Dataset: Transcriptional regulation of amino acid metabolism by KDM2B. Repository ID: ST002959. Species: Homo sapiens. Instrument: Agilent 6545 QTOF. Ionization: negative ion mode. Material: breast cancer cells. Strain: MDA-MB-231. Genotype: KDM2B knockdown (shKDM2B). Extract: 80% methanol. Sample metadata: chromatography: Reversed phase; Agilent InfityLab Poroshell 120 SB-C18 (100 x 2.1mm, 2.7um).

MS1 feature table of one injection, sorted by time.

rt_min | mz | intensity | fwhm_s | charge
4.52 | 288.107 | 6.9e4 | 3 | -
4.52 | 376.950 | 5.8e4 | 4 | -
4.52 | 294.120 | 5.4e4 | 4 | -
4.52 | 278.059 | 4.8e4 | 4 | -
4.52 | 527.110 | 4.8e4 | 3 | -
4.52 | 346.963 | 4.7e4 | 4 | -
4.52 | 280.076 | 4.1e4 | 4 | -
4.52 | 301.109 | 4.1e4 | 4 | -
4.52 | 526.102 | 3.9e4 | 3 | -
4.52 | 320.116 | 3.6e4 | 4 | -
4.52 | 340.973 | 3.5e4 | 3 | -
4.53 | 244.099 | 3.1e5 | 4 | -
4.53 | 264.109 | 1.8e5 | 4 | -
4.53 | 302.106 | 1.7e5 | 4 | 1
4.53 | 317.020 | 1.7e5 | 4 | -
4.53 | 289.058 | 1.2e5 | 194 | -
4.53 | 344.147 | 8.2e4 | 4 | 1
4.53 | 331.118 | 6.2e4 | 3 | -
4.53 | 403.946 | 4.6e4 | 4 | -
4.53 | 408.935 | 4.4e4 | 4 | -
4.53 | 309.996 | 3.9e4 | 4 | -
4.55 | 464.225 | 9.2e4 | 3 | 1
4.55 | 652.212 | 4.3e4 | 4 | -
4.56 | 130.086 | 5.4e4 | 5 | -
4.56 | 127.000 | 3.8e4 | 21 | -
4.56 | 227.103 | 1.5e5 | 5 | 1
4.56 | 193.815 | 9.5e4 | 66 | -
4.56 | 491.183 | 3.7e4 | 3 | -
4.57 | 271.048 | 5.3e4 | 25 | -
4.58 | 176.024 | 1.6e5 | 15 | -
4.58 | 193.016 | 8.1e4 | 6 | -
4.59 | 360.087 | 4.2e4 | 4 | 1
4.60 | 231.087 | 4.7e4 | 6 | -
4.62 | 223.848 | 2.0e5 | 25 | -
4.62 | 209.833 | 5.2e4 | 26 | -
4.62 | 279.084 | 6.7e4 | 4 | -
4.62 | 259.048 | 5.5e4 | 16 | -
4.62 | 187.872 | 3.6e4 | 24 | -
4.63 | 380.183 | 1.1e5 | 4 | 1
4.65 | 217.865 | 4.9e4 | 26 | -
4.66 | 205.839 | 1.7e5 | 26 | -
4.66 | 491.183 | 8.5e4 | 4 | 1
4.66 | 185.874 | 6.1e4 | 25 | -
4.66 | 189.931 | 5.3e4 | 9 | -
4.67 | 194.035 | 2.3e5 | 233 | -
4.67 | 221.851 | 2.1e5 | 23 | 1
4.67 | 231.044 | 1.7e5 | 4 | 1
4.67 | 229.882 | 1.4e5 | 26 | -
4.67 | 179.841 | 9.8e4 | 26 | -
4.67 | 185.056 | 4.7e4 | 8 | -
4.68 | 177.844 | 1.1e5 | 26 | -
4.68 | 215.868 | 8.3e4 | 26 | -
4.68 | 357.090 | 6.4e4 | 4 | 1
4.68 | 178.977 | 3.8e4 | 9 | -
4.69 | 230.883 | 5.3e4 | 26 | -
4.69 | 267.856 | 5.1e4 | 26 | 1
4.69 | 330.168 | 4.8e4 | 4 | 1
4.70 | 229.156 | 7.2e4 | 4 | 1
4.70 | 265.859 | 5.7e4 | 26 | -
4.70 | 303.065 | 4.5e4 | 4 | -
4.71 | 228.885 | 7.4e4 | 26 | -
4.73 | 233.096 | 2.6e5 | 4 | -
4.73 | 481.108 | 1.2e5 | 5 | 1
4.74 | 192.928 | 9.7e4 | 23 | -
4.74 | 467.110 | 6.1e4 | 4 | 1
4.75 | 204.017 | 1.2e5 | 45 | -
4.75 | 191.036 | 3.9e4 | 3 | -
4.75 | 305.049 | 3.6e4 | 16 | -
4.78 | 176.037 | 2.6e5 | 7 | -
4.78 | 220.855 | 4.8e4 | 25 | -
4.82 | 157.862 | 4.3e4 | 25 | -
4.83 | 204.087 | 2.6e5 | 3 | -
4.86 | 305.082 | 1.5e5 | 4 | -
4.87 | 258.146 | 1.7e5 | 4 | -
4.88 | 236.093 | 1.2e5 | 4 | -
4.90 | 189.076 | 4.3e4 | 4 | -
4.91 | 232.064 | 1.4e5 | 5 | 1
4.92 | 502.252 | 1.5e5 | 4 | 1
4.92 | 382.101 | 7.3e4 | 4 | 1
4.92 | 140.993 | 6.9e4 | 67 | -
4.92 | 154.086 | 6.7e4 | 5 | -
4.92 | 203.034 | 4.9e4 | 41 | -
4.94 | 209.004 | 6.1e4 | 38 | -
4.96 | 170.832 | 4.3e4 | 10 | -
4.97 | 187.060 | 1.4e5 | 7 | -
4.97 | 143.070 | 1.4e5 | 5 | -
4.98 | 360.142 | 3.5e4 | 4 | -
4.99 | 434.214 | 5.0e4 | 5 | 1
4.99 | 248.025 | 4.4e4 | 28 | -
5.00 | 163.041 | 1.1e5 | 212 | -
5.00 | 133.030 | 1.0e5 | 248 | -
5.02 | 243.045 | 6.1e4 | 3 | 1
5.02 | 585.327 | 4.8e4 | 4 | 1
5.02 | 357.021 | 4.7e4 | 5 | 1
5.02 | 179.017 | 4.2e4 | 5 | -
5.02 | 130.050 | 4.0e4 | 65 | -
5.02 | 288.062 | 3.5e4 | 80 | -
5.03 | 292.131 | 3.5e5 | 4 | 1
5.03 | 261.042 | 3.1e5 | 7 | -
5.03 | 349.014 | 2.9e5 | 5 | 1
5.03 | 429.154 | 1.7e5 | 3 | 1
5.03 | 116.049 | 1.5e5 | 3 | -
5.03 | 365.136 | 1.2e5 | 6 | 1
5.03 | 394.010 | 1.2e5 | 4 | 1
5.03 | 333.040 | 1.1e5 | 4 | 1
5.03 | 231.087 | 1.1e5 | 59 | -
5.03 | 220.029 | 8.2e4 | 8 | -
5.03 | 202.038 | 8.0e4 | 7 | -
5.03 | 507.097 | 6.9e4 | 4 | 1
5.03 | 209.028 | 6.8e4 | 2 | -
5.03 | 189.018 | 6.3e4 | 5 | -
5.03 | 338.984 | 6.1e4 | 4 | 1
5.03 | 348.006 | 5.7e4 | 5 | -
5.03 | 235.022 | 5.3e4 | 19 | -
5.03 | 188.022 | 5.3e4 | 12 | -
5.03 | 552.095 | 5.1e4 | 4 | 1
5.03 | 443.149 | 4.2e4 | 3 | -
5.03 | 497.069 | 4.0e4 | 4 | 1
5.03 | 379.988 | 3.7e4 | 4 | 1
5.03 | 206.032 | 3.5e4 | 8 | -
5.03 | 267.010 | 3.5e4 | 40 | -
5.04 | 301.060 | 9.6e4 | 4 | -
5.04 | 234.026 | 9.5e4 | 11 | -
5.04 | 190.018 | 9.1e4 | 6 | -
5.04 | 287.045 | 4.3e4 | 5 | -
5.04 | 142.065 | 3.9e4 | 3 | -
5.06 | 144.034 | 7.9e4 | 28 | -
5.08 | 129.055 | 3.5e5 | 8 | -
5.08 | 201.802 | 8.9e4 | 54 | -
5.08 | 164.024 | 5.2e4 | 112 | -
5.08 | 268.083 | 5.0e4 | 4 | -
5.08 | 188.932 | 4.6e4 | 20 | -
5.08 | 193.815 | 4.6e4 | 75 | -
5.09 | 364.152 | 6.4e4 | 5 | -
5.09 | 291.102 | 4.8e4 | 4 | -
5.09 | 401.168 | 3.9e4 | 4 | 1
5.09 | 171.065 | 3.5e4 | 60 | -
5.11 | 293.151 | 1.0e5 | 4 | 1
5.13 | 221.851 | 1.6e5 | 14 | -
5.13 | 271.048 | 4.0e4 | 47 | -
5.15 | 229.156 | 2.1e5 | 4 | 1
5.18 | 145.030 | 2.9e5 | 63 | -
5.20 | 171.011 | 8.1e4 | 3 | -
5.20 | 177.844 | 7.9e4 | 75 | -
5.21 | 232.064 | 1.2e5 | 7 | -
5.21 | 390.135 | 5.7e4 | 4 | 1
5.22 | 345.178 | 1.5e5 | 4 | 1
5.23 | 355.097 | 6.2e4 | 5 | -
5.23 | 208.061 | 3.7e4 | 2 | -
5.24 | 190.018 | 4.2e4 | 6 | -
5.25 | 318.167 | 4.4e4 | 4 | -
5.25 | 178.977 | 4.2e4 | 30 | -
5.25 | 301.096 | 4.1e4 | 4 | -
5.27 | 158.081 | 1.2e5 | 4 | -
5.27 | 504.214 | 4.4e4 | 4 | 1
5.28 | 319.097 | 7.3e4 | 4 | -
5.29 | 127.039 | 4.3e4 | 8 | -
5.30 | 227.103 | 1.6e5 | 4 | 1
5.31 | 99.044 | 1.6e5 | 4 | -
5.31 | 693.726 | 3.5e4 | 5 | 2
5.32 | 143.034 | 7.4e4 | 3 | -
5.32 | 222.852 | 3.9e4 | 30 | -
5.34 | 189.018 | 4.9e4 | 14 | -
5.34 | 267.856 | 3.8e4 | 75 | -
5.35 | 161.045 | 7.7e4 | 399 | -
5.35 | 346.162 | 3.9e4 | 4 | -
5.35 | 487.252 | 3.6e4 | 4 | -
5.36 | 188.038 | 9.2e4 | 4 | -
5.37 | 350.896 | 5.1e4 | 4 | 1
5.37 | 302.136 | 4.2e4 | 5 | -
5.37 | 142.050 | 3.9e4 | 7 | -
5.40 | 422.193 | 1.6e5 | 4 | 1
5.41 | 265.859 | 4.2e4 | 70 | -
5.44 | 223.848 | 1.5e5 | 74 | -
5.44 | 308.135 | 7.7e4 | 3 | 1
5.45 | 205.839 | 9.4e4 | 75 | -
5.45 | 411.190 | 5.2e4 | 5 | 1
5.46 | 179.841 | 7.2e4 | 75 | -
5.47 | 330.168 | 7.2e4 | 5 | 1
5.47 | 228.885 | 6.0e4 | 101 | -
5.48 | 291.101 | 1.1e5 | 6 | -
5.48 | 320.118 | 4.9e4 | 9 | -
5.48 | 179.017 | 4.0e4 | 4 | -
5.48 | 220.855 | 3.7e4 | 71 | -
5.51 | 188.932 | 5.2e4 | 2 | -
5.51 | 411.148 | 5.9e4 | 3 | -
5.53 | 157.050 | 1.6e5 | 11 | -
5.55 | 144.065 | 1.7e5 | 6 | -
5.55 | 189.018 | 4.7e4 | 5 | -
5.55 | 250.076 | 4.7e4 | 4 | -
5.57 | 171.065 | 5.7e4 | 83 | -
5.57 | 388.173 | 3.7e4 | 4 | -
5.58 | 300.904 | 3.6e5 | 4 | 1
5.58 | 158.081 | 2.2e5 | 4 | -
5.58 | 98.060 | 2.2e5 | 4 | -
5.58 | 178.034 | 1.0e5 | 5 | -
5.58 | 336.881 | 6.3e4 | 4 | -
5.58 | 338.878 | 5.5e4 | 5 | -
5.58 | 304.898 | 4.8e4 | 4 | -
5.58 | 244.026 | 3.5e4 | 5 | -
